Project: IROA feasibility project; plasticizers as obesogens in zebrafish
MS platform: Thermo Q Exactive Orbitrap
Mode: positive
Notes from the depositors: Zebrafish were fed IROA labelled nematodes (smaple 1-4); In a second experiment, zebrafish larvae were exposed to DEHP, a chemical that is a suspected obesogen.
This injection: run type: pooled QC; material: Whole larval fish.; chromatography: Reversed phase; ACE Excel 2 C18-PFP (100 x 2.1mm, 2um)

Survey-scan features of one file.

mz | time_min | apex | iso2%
225.195 | 11.42 | 2.7e5 | -
311.181 | 11.42 | 2.3e5 | -
143.547 | 11.42 | 1.1e6 | -
229.049 | 11.42 | 7.0e5 | -
310.102 | 11.42 | 4.4e5 | -
149.023 | 11.42 | 3.5e5 | -
346.222 | 11.42 | 2.7e5 | -
223.096 | 11.42 | 2.6e5 | -
181.122 | 11.42 | 2.3e5 | -
144.563 | 11.42 | 2.3e5 | -
569.218 | 11.42 | 2.0e5 | -
351.178 | 11.42 | 1.8e5 | -
123.033 | 11.42 | 1.8e5 | -
141.044 | 11.42 | 1.7e5 | -
329.195 | 11.42 | 1.6e5 | -
289.201 | 11.42 | 1.5e5 | -
249.563 | 11.42 | 1.4e5 | -
149.059 | 11.43 | 8.0e5 | -
575.235 | 11.43 | 6.7e5 | 6
103.054 | 11.43 | 6.5e5 | -
79.018 | 11.43 | 4.0e5 | -
146.060 | 11.43 | 3.9e5 | -
145.530 | 11.43 | 3.6e5 | -
185.060 | 11.43 | 2.7e5 | -
192.065 | 11.43 | 2.3e5 | -
333.582 | 11.43 | 2.3e5 | -
107.049 | 11.43 | 2.2e5 | -
190.086 | 11.43 | 2.1e5 | -
597.215 | 11.43 | 2.1e5 | -
77.038 | 11.43 | 2.1e5 | -
144.048 | 11.43 | 1.8e5 | -
345.112 | 11.43 | 1.8e5 | -
91.054 | 11.43 | 1.5e5 | -
834.347 | 11.43 | 1.5e5 | -
207.054 | 11.43 | 8.8e5 | -
131.049 | 11.43 | 5.5e5 | 3
132.039 | 11.43 | 4.2e5 | -
70.012 | 11.43 | 3.4e5 | -
232.058 | 11.43 | 1.8e5 | -
148.076 | 11.43 | 1.5e5 | -
361.613 | 11.43 | 1.4e5 | -
152.552 | 11.43 | 3.1e5 | -
289.049 | 11.43 | 1.7e5 | -
118.065 | 11.44 | 2.0e5 | -
614.245 | 11.44 | 1.9e5 | -
248.555 | 11.45 | 1.7e5 | -
226.559 | 11.45 | 2.3e5 | -
343.106 | 11.45 | 1.7e5 | -
231.076 | 11.46 | 7.5e5 | -
450.320 | 11.46 | 6.2e5 | 6
130.065 | 11.46 | 5.9e5 | -
432.310 | 11.46 | 2.7e5 | -
159.091 | 11.46 | 1.1e6 | -
350.206 | 11.46 | 3.7e5 | -
187.087 | 11.46 | 1.6e5 | -
631.276 | 11.46 | 1.5e5 | -
164.534 | 11.46 | 1.2e6 | -
185.047 | 11.46 | 6.8e5 | -
163.052 | 11.46 | 6.1e5 | -
173.539 | 11.46 | 3.7e5 | -
142.539 | 11.46 | 2.4e5 | -
328.060 | 11.46 | 2.1e5 | -
132.081 | 11.46 | 1.9e5 | -
246.065 | 11.46 | 1.4e5 | -
268.060 | 11.46 | 1.4e5 | -
151.544 | 11.47 | 4.7e5 | -
336.192 | 11.47 | 2.0e5 | -
357.277 | 11.47 | 1.5e5 | -
314.232 | 11.47 | 6.2e5 | -
74.060 | 11.47 | 4.7e5 | -
365.192 | 11.47 | 1.6e5 | -
424.327 | 11.49 | 1.7e5 | -
227.164 | 11.50 | 1.2e6 | 1
301.074 | 11.50 | 4.2e5 | -
141.091 | 11.50 | 1.9e5 | -
105.091 | 11.51 | 1.5e5 | -
70.013 | 11.51 | 4.3e5 | -
245.174 | 11.52 | 4.9e5 | 2
234.598 | 11.54 | 1.1e6 | -
214.085 | 11.54 | 7.0e5 | -
275.184 | 11.54 | 6.8e5 | -
371.206 | 11.54 | 6.2e5 | 3
79.018 | 11.54 | 2.8e5 | -
427.163 | 11.54 | 1.9e5 | -
201.112 | 11.54 | 1.7e5 | -
223.090 | 11.55 | 2.3e5 | -
151.075 | 11.55 | 1.8e5 | -
376.201 | 11.58 | 3.0e5 | 4
217.086 | 11.58 | 2.3e5 | -
92.522 | 11.59 | 1.9e5 | -
182.118 | 11.63 | 3.7e5 | -
289.237 | 11.64 | 5.6e5 | 3
145.122 | 11.64 | 5.4e5 | 2
73.065 | 11.64 | 3.7e5 | -
311.218 | 11.64 | 1.4e5 | -
104.107 | 11.65 | 1.3e5 | -
295.227 | 11.65 | 3.7e5 | -
239.164 | 11.65 | 2.7e5 | -
207.137 | 11.65 | 2.3e5 | -
257.174 | 11.66 | 7.5e5 | 2
279.156 | 11.66 | 2.7e5 | -
266.174 | 11.66 | 2.2e5 | -
255.158 | 11.66 | 1.4e5 | -
331.248 | 11.67 | 1.4e6 | 3
313.236 | 11.67 | 3.0e5 | -
353.228 | 11.68 | 3.6e5 | -
205.614 | 11.68 | 2.8e5 | -
328.246 | 11.68 | 2.3e5 | -
229.143 | 11.68 | 4.9e5 | -
211.133 | 11.68 | 3.4e5 | -
271.242 | 11.68 | 2.0e5 | -
353.156 | 11.68 | 1.6e5 | -
348.201 | 11.69 | 2.4e5 | -
225.148 | 11.69 | 1.9e5 | -
303.179 | 11.70 | 2.9e5 | -
331.211 | 11.70 | 2.2e5 | -
215.127 | 11.74 | 2.9e5 | -
155.106 | 11.74 | 1.6e5 | -
212.111 | 11.75 | 2.6e5 | -
191.599 | 11.76 | 2.9e5 | -
241.606 | 11.77 | 5.8e5 | -
79.018 | 11.77 | 2.6e5 | -
441.178 | 11.77 | 1.4e5 | -
140.068 | 11.77 | 1.1e6 | -
385.222 | 11.77 | 8.6e5 | 4
221.093 | 11.77 | 8.2e5 | -
257.174 | 11.77 | 6.1e5 | -
275.184 | 11.77 | 1.9e5 | -
199.169 | 11.78 | 1.6e5 | -
167.107 | 11.78 | 1.4e5 | -
316.247 | 11.80 | 1.3e6 | 2
304.175 | 11.81 | 4.8e5 | 3
113.059 | 11.81 | 3.5e5 | -
309.130 | 11.82 | 7.0e5 | -
82.537 | 11.82 | 2.2e5 | -
585.270 | 11.82 | 3.8e5 | 8
378.240 | 11.84 | 1.4e5 | -
285.205 | 11.86 | 1.5e5 | -
317.150 | 11.87 | 2.8e5 | 4
343.211 | 11.88 | 2.7e5 | -
360.238 | 11.88 | 2.6e5 | -
365.191 | 11.88 | 1.6e5 | -
214.089 | 11.90 | 6.2e5 | 4
231.158 | 11.92 | 2.4e5 | -
482.370 | 11.92 | 2.0e5 | 6
121.101 | 11.93 | 3.5e5 | -
167.107 | 11.93 | 3.0e5 | -
79.018 | 11.95 | 2.1e5 | -
139.111 | 11.97 | 1.7e5 | -
157.122 | 11.98 | 2.2e5 | -
383.240 | 12.00 | 2.0e5 | -
436.233 | 12.01 | 1.7e5 | -
189.112 | 12.05 | 3.2e5 | -
317.231 | 12.05 | 2.3e5 | -
79.018 | 12.05 | 2.2e5 | -
129.127 | 12.05 | 1.5e5 | -
171.101 | 12.05 | 3.2e5 | -
167.107 | 12.05 | 1.7e5 | -
257.174 | 12.06 | 2.7e5 | -
339.214 | 12.06 | 2.5e5 | -
121.101 | 12.06 | 1.7e5 | -
172.169 | 12.07 | 1.6e5 | -
399.237 | 12.07 | 1.0e6 | 4
228.100 | 12.07 | 9.5e5 | -
248.614 | 12.07 | 5.5e5 | -
455.196 | 12.07 | 1.7e5 | 8
156.042 | 12.11 | 2.1e5 | -
176.054 | 12.11 | 3.9e5 | -
185.096 | 12.12 | 1.1e6 | -
277.179 | 12.12 | 7.7e5 | -
262.143 | 12.12 | 3.3e5 | -
203.107 | 12.13 | 2.0e5 | -
352.041 | 12.15 | 5.6e5 | 8
251.128 | 12.16 | 8.6e5 | -
259.189 | 12.16 | 4.7e5 | -
105.091 | 12.16 | 3.0e5 | -
269.138 | 12.16 | 2.1e5 | -
155.106 | 12.16 | 2.0e5 | -
87.081 | 12.16 | 1.4e5 | -
362.254 | 12.17 | 2.0e5 | -
299.185 | 12.17 | 1.2e6 | 2
257.174 | 12.17 | 9.9e5 | -
129.091 | 12.17 | 7.6e5 | -
198.588 | 12.17 | 5.0e5 | -
79.018 | 12.18 | 2.2e5 | -
333.166 | 12.18 | 1.9e5 | -
219.101 | 12.18 | 1.3e5 | -
123.116 | 12.19 | 1.6e5 | -
209.154 | 12.20 | 2.6e5 | -
296.254 | 12.23 | 1.3e6 | -
317.231 | 12.24 | 7.1e5 | 3
299.222 | 12.24 | 3.8e5 | -
79.018 | 12.24 | 2.1e5 | -
339.214 | 12.24 | 2.0e5 | -
357.277 | 12.30 | 2.9e5 | -
540.410 | 12.31 | 1.9e5 | 8
171.138 | 12.35 | 2.0e5 | -
129.127 | 12.37 | 4.0e5 | -
327.007 | 12.38 | 3.3e5 | 99
255.622 | 12.38 | 2.6e5 | -
448.290 | 12.38 | 1.4e6 | 4
453.246 | 12.38 | 1.1e6 | 5
413.252 | 12.38 | 6.6e5 | 4
235.108 | 12.38 | 5.1e5 | -
257.174 | 12.38 | 1.8e5 | -
186.221 | 12.38 | 1.7e5 | -
357.277 | 12.41 | 4.7e5 | 4
149.023 | 12.41 | 1.8e5 | -
177.054 | 12.42 | 5.7e5 | -
223.096 | 12.42 | 4.9e5 | -
245.077 | 12.42 | 2.9e5 | -
468.306 | 12.42 | 2.1e5 | 6
104.107 | 12.42 | 1.5e5 | -
163.133 | 12.43 | 2.2e5 | -
359.238 | 12.43 | 1.8e5 | -
380.254 | 12.43 | 2.7e5 | -
79.018 | 12.45 | 1.7e5 | -
191.143 | 12.46 | 4.4e5 | -
213.148 | 12.46 | 1.4e5 | -
215.163 | 12.49 | 2.0e5 | -
376.201 | 12.50 | 1.9e5 | 7
79.018 | 12.51 | 1.7e5 | -
311.185 | 12.51 | 1.4e5 | -
245.174 | 12.52 | 3.5e5 | -
79.018 | 12.53 | 1.9e5 | -
421.317 | 12.54 | 1.3e6 | 4
228.120 | 12.54 | 2.8e5 | -
414.214 | 12.54 | 1.8e5 | 8
407.301 | 12.54 | 3.9e5 | 4
200.201 | 12.58 | 1.9e5 | -
199.169 | 12.58 | 5.9e5 | -
111.117 | 12.58 | 3.7e5 | -
193.122 | 12.59 | 1.6e5 | -
81.521 | 12.59 | 1.1e6 | -
209.154 | 12.60 | 4.7e5 | -
490.289 | 12.60 | 1.4e5 | -
244.262 | 12.60 | 1.3e5 | -
308.125 | 12.62 | 9.9e5 | 2
179.106 | 12.62 | 8.8e5 | -
79.018 | 12.62 | 1.5e5 | -
219.113 | 12.64 | 4.2e5 | -
341.146 | 12.64 | 3.5e5 | 3
263.102 | 12.64 | 3.4e5 | -
272.257 | 12.65 | 2.6e5 | -
79.018 | 12.66 | 1.5e5 | -
81.521 | 12.67 | 1.0e6 | -
295.191 | 12.68 | 2.9e5 | -
140.068 | 12.69 | 1.1e6 | -
494.325 | 12.69 | 2.1e5 | 6
518.323 | 12.69 | 4.3e5 | 4
331.211 | 12.69 | 3.5e5 | -
348.238 | 12.69 | 1.8e5 | -
353.193 | 12.69 | 3.8e5 | -
302.135 | 12.69 | 1.9e5 | -
489.240 | 12.70 | 2.1e5 | -
120.081 | 12.70 | 1.8e5 | -
353.229 | 12.70 | 1.4e5 | -
542.322 | 12.70 | 7.4e5 | 6
111.541 | 12.71 | 3.5e5 | -
313.236 | 12.71 | 2.2e5 | -
331.248 | 12.71 | 2.9e5 | -
275.184 | 12.71 | 2.8e5 | -
195.137 | 12.71 | 2.7e5 | -
79.018 | 12.71 | 2.3e5 | -
171.101 | 12.71 | 2.1e5 | -
262.630 | 12.71 | 8.5e5 | -
490.336 | 12.71 | 5.7e5 | 5
933.520 | 12.71 | 4.4e5 | 16
483.230 | 12.71 | 4.2e5 | 9
476.322 | 12.71 | 1.9e5 | 4
584.339 | 12.71 | 1.6e5 | -
251.122 | 12.72 | 1.5e5 | -
74.060 | 12.74 | 1.6e5 | -
104.107 | 12.75 | 4.5e5 | -
156.042 | 12.76 | 1.8e5 | -
81.521 | 12.76 | 8.8e5 | -
208.099 | 12.77 | 4.7e5 | -
70.013 | 12.77 | 1.8e5 | -
437.193 | 12.78 | 2.5e5 | 5
281.247 | 12.79 | 1.5e5 | -
299.256 | 12.79 | 1.4e5 | -
337.074 | 12.80 | 4.1e5 | 17
297.081 | 12.80 | 1.9e5 | 14
223.063 | 12.80 | 1.5e5 | -
81.521 | 12.82 | 8.8e5 | -
266.638 | 12.84 | 2.3e5 | -
516.306 | 12.84 | 1.6e5 | -
227.200 | 12.87 | 2.0e5 | -
249.182 | 12.87 | 1.4e5 | -
79.018 | 12.87 | 1.4e5 | -
81.521 | 12.89 | 8.2e5 | -
478.292 | 12.89 | 5.1e5 | 5
70.013 | 12.89 | 1.7e5 | -
251.164 | 12.90 | 2.5e5 | -
161.132 | 12.92 | 4.0e5 | -
502.290 | 12.92 | 5.5e5 | 6
70.013 | 12.92 | 1.7e5 | -
79.018 | 12.93 | 1.4e5 | -
526.293 | 12.94 | 1.9e5 | 6
258.279 | 12.96 | 1.6e5 | -
299.256 | 12.97 | 1.1e6 | 2
281.247 | 12.97 | 5.3e5 | -
339.250 | 12.97 | 3.3e5 | -
317.268 | 12.97 | 2.5e5 | -
219.138 | 12.97 | 1.9e5 | -
334.294 | 12.97 | 1.5e5 | -
81.521 | 12.98 | 7.3e5 | -
255.193 | 12.98 | 4.0e5 | -
233.210 | 12.98 | 3.0e5 | -
440.357 | 13.01 | 1.7e5 | -
279.646 | 13.02 | 3.8e5 | -
542.322 | 13.02 | 3.6e5 | -
227.200 | 13.02 | 1.9e5 | -
544.340 | 13.03 | 1.1e6 | 6
250.117 | 13.03 | 6.0e5 | -
566.322 | 13.04 | 1.4e5 | -
568.336 | 13.04 | 1.5e5 | 10
476.323 | 13.05 | 2.1e5 | -
459.296 | 13.05 | 7.2e5 | 5
259.189 | 13.05 | 4.9e5 | 2
481.276 | 13.05 | 2.5e5 | 6
258.624 | 13.05 | 2.4e5 | -
500.273 | 13.05 | 1.7e5 | -
140.068 | 13.06 | 1.1e6 | -
526.293 | 13.06 | 7.6e5 | 6
270.624 | 13.06 | 1.4e5 | -
319.071 | 13.07 | 9.2e5 | 31
396.332 | 13.07 | 2.4e5 | -
482.325 | 13.09 | 9.7e5 | 5
81.521 | 13.09 | 6.7e5 | -
494.325 | 13.10 | 1.7e5 | 6
209.154 | 13.11 | 4.9e5 | -
179.106 | 13.11 | 3.4e5 | -
352.304 | 13.13 | 2.7e5 | 4
335.278 | 13.13 | 1.5e5 | -
239.127 | 13.14 | 9.9e5 | 2
196.151 | 13.14 | 3.0e5 | -
344.278 | 13.14 | 1.6e5 | -
590.319 | 13.14 | 1.5e5 | 11
568.336 | 13.14 | 1.4e6 | 7
566.320 | 13.14 | 6.6e5 | -
295.191 | 13.14 | 2.8e5 | -
291.646 | 13.15 | 5.7e5 | -
197.153 | 13.16 | 1.7e5 | -
79.018 | 13.16 | 1.7e5 | -
74.060 | 13.16 | 1.7e5 | -
308.279 | 13.17 | 2.6e5 | -
291.252 | 13.17 | 2.0e5 | -
539.309 | 13.17 | 1.7e5 | -
81.521 | 13.19 | 4.8e5 | -
257.174 | 13.20 | 5.9e5 | -
140.068 | 13.21 | 8.7e5 | -
431.314 | 13.21 | 1.6e5 | -
81.521 | 13.22 | 5.6e5 | -
269.209 | 13.24 | 1.5e5 | -
313.234 | 13.24 | 1.5e5 | -
156.042 | 13.24 | 1.9e5 | -
454.292 | 13.27 | 1.6e5 | -
508.340 | 13.31 | 2.0e5 | 5
352.304 | 13.33 | 1.6e5 | -
383.168 | 13.36 | 1.7e5 | -
88.076 | 13.36 | 1.6e5 | -
570.353 | 13.37 | 3.6e5 | 6
308.279 | 13.37 | 1.4e5 | -
546.356 | 13.38 | 2.1e5 | 8
81.521 | 13.38 | 5.1e5 | -
473.310 | 13.39 | 6.6e5 | 5
490.335 | 13.39 | 2.1e5 | 5
267.172 | 13.39 | 2.1e5 | -
495.290 | 13.39 | 1.7e5 | -
504.309 | 13.39 | 1.7e5 | -
167.070 | 13.40 | 1.1e6 | 1
81.521 | 13.41 | 4.8e5 | -
267.646 | 13.43 | 1.9e5 | -
288.160 | 13.43 | 3.3e5 | -
518.322 | 13.44 | 1.4e6 | -
81.521 | 13.44 | 3.7e5 | -
454.291 | 13.46 | 1.3e6 | 4
480.307 | 13.48 | 2.0e5 | -
81.521 | 13.49 | 4.3e5 | -
269.209 | 13.49 | 1.3e5 | -
568.336 | 13.51 | 2.0e5 | -
292.655 | 13.51 | 1.5e5 | -
81.521 | 13.52 | 4.1e5 | -
335.278 | 13.52 | 2.9e5 | -
357.260 | 13.52 | 2.2e5 | -
352.304 | 13.53 | 5.1e5 | 3
81.521 | 13.54 | 4.1e5 | -
279.158 | 13.54 | 7.8e5 | 2
149.023 | 13.54 | 6.3e5 | -
167.034 | 13.54 | 4.8e5 | -
225.148 | 13.57 | 3.5e5 | -
337.103 | 13.57 | 1.6e5 | -
308.279 | 13.58 | 6.2e5 | 2
291.252 | 13.58 | 5.1e5 | 3
313.233 | 13.58 | 4.4e5 | 2
531.351 | 13.60 | 4.0e5 | 9
228.268 | 13.60 | 2.0e5 | -
548.379 | 13.60 | 2.7e5 | 7
288.661 | 13.60 | 1.7e5 | -
